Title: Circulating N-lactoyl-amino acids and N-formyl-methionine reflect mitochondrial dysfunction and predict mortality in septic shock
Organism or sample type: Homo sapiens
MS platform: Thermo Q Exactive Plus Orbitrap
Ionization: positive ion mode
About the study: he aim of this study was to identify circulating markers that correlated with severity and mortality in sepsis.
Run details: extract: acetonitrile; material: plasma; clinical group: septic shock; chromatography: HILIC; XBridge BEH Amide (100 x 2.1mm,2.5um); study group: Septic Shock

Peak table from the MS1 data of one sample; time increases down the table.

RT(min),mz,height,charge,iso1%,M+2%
4.12,631.394,1.5e5,-,-,-
4.12,229.154,1.4e5,-,-,-
4.12,287.160,1.3e5,-,-,-
4.12,297.106,1.3e5,-,-,-
4.12,176.139,1.2e5,-,-,-
4.12,380.264,1.2e5,-,-,-
4.12,233.020,1.2e5,-,-,-
4.12,342.212,1.1e5,-,-,-
4.12,170.092,9.9e4,-,-,-
4.12,217.093,8.7e4,-,-,-
4.14,247.048,7.7e5,-,-,-
4.14,166.074,5.5e5,-,-,-
4.14,163.086,5.1e5,-,-,-
4.14,275.124,4.9e5,-,-,-
4.14,85.028,4.2e5,-,-,-
4.14,174.055,3.6e5,-,-,-
4.14,115.075,2.5e5,-,-,-
4.14,74.024,2.2e5,-,-,-
4.14,234.167,1.6e5,-,-,-
4.14,150.055,1.4e5,-,-,-
4.14,765.332,1.3e5,-,-,-
4.14,307.165,1.3e5,-,-,-
4.14,222.079,1.1e5,-,-,-
4.14,173.081,1.1e5,-,-,-
4.14,236.171,8.7e4,-,-,-
4.14,482.192,8.3e4,-,-,-
4.14,784.582,8.1e4,-,-,-
4.16,303.095,1.2e6,1,21,-
4.16,130.050,7.3e5,-,-,-
4.16,534.312,5.4e5,-,-,-
4.16,319.069,3.4e5,-,-,-
4.16,296.149,3.3e5,-,-,-
4.16,646.416,3.2e5,1,41,-
4.16,371.123,3.0e5,-,-,-
4.16,142.086,2.3e5,-,-,-
4.16,794.468,2.2e5,1,45,-
4.16,651.371,2.1e5,-,-,-
4.16,654.228,2.1e5,-,-,-
4.16,257.113,1.9e5,-,-,-
4.16,578.338,1.9e5,-,-,-
4.16,188.034,1.9e5,-,-,-
4.16,339.166,1.7e5,-,-,-
4.16,214.143,1.5e5,-,-,-
4.16,432.186,1.4e5,-,-,-
4.16,314.149,1.3e5,-,-,-
4.16,183.076,1.3e5,-,-,-
4.16,164.070,1.1e5,-,-,-
4.16,429.148,9.0e4,-,-,-
4.18,490.285,1.1e6,1,23,-
4.18,437.120,8.9e5,1,20,-
4.18,220.064,8.8e5,1,12,-
4.18,162.058,7.6e5,-,-,-
4.18,290.134,4.2e5,1,14,-
4.18,457.218,3.5e5,1,25,-
4.18,182.079,2.7e5,-,-,-
4.18,206.045,2.5e5,-,-,-
4.18,607.249,2.4e5,-,-,-
4.18,242.046,2.3e5,-,-,-
4.18,228.026,2.2e5,-,-,-
4.18,233.096,1.9e5,-,-,-
4.18,603.254,1.5e5,-,-,-
4.18,260.076,1.2e5,-,-,-
4.18,472.326,8.4e4,-,-,-
4.20,276.108,1.3e6,1,11,-
4.20,256.118,7.3e5,1,15,-
4.20,154.050,4.3e5,-,-,-
4.20,112.051,3.4e5,-,-,-
4.20,159.117,2.4e5,-,-,-
4.20,334.161,2.3e5,-,-,-
4.20,443.128,2.3e5,-,-,-
4.20,451.136,2.2e5,-,-,-
4.20,363.144,2.1e5,-,-,-
4.20,298.089,1.7e5,-,-,-
4.20,244.093,1.7e5,-,-,-
4.20,323.160,1.5e5,-,-,-
4.20,135.003,1.4e5,-,-,-
4.20,226.082,1.3e5,-,-,-
4.20,613.299,1.3e5,-,-,-
4.20,782.568,9.7e4,-,-,-
4.20,183.088,9.3e4,-,-,-
4.20,303.084,8.6e4,-,-,-
4.22,530.259,1.3e6,1,29,-
4.22,219.080,1.1e6,-,-,-
4.22,304.161,9.2e5,1,15,-
4.22,418.143,7.1e5,1,25,-
4.22,268.090,5.8e5,-,-,-
4.22,162.022,4.0e5,-,-,-
4.22,74.071,3.3e5,-,-,-
4.22,326.146,3.0e5,-,-,-
4.22,451.215,1.6e5,-,-,-
4.22,241.062,1.3e5,-,-,-
4.22,519.179,1.2e5,-,-,-
4.22,203.139,1.0e5,-,-,-
4.22,385.207,8.9e4,-,-,-
4.24,263.102,1.0e6,1,17,-
4.24,273.048,4.9e5,-,-,-
4.24,407.188,4.7e5,-,-,-
4.24,176.066,3.4e5,-,-,-
4.24,217.118,2.8e5,-,-,-
4.24,361.140,2.3e5,-,-,-
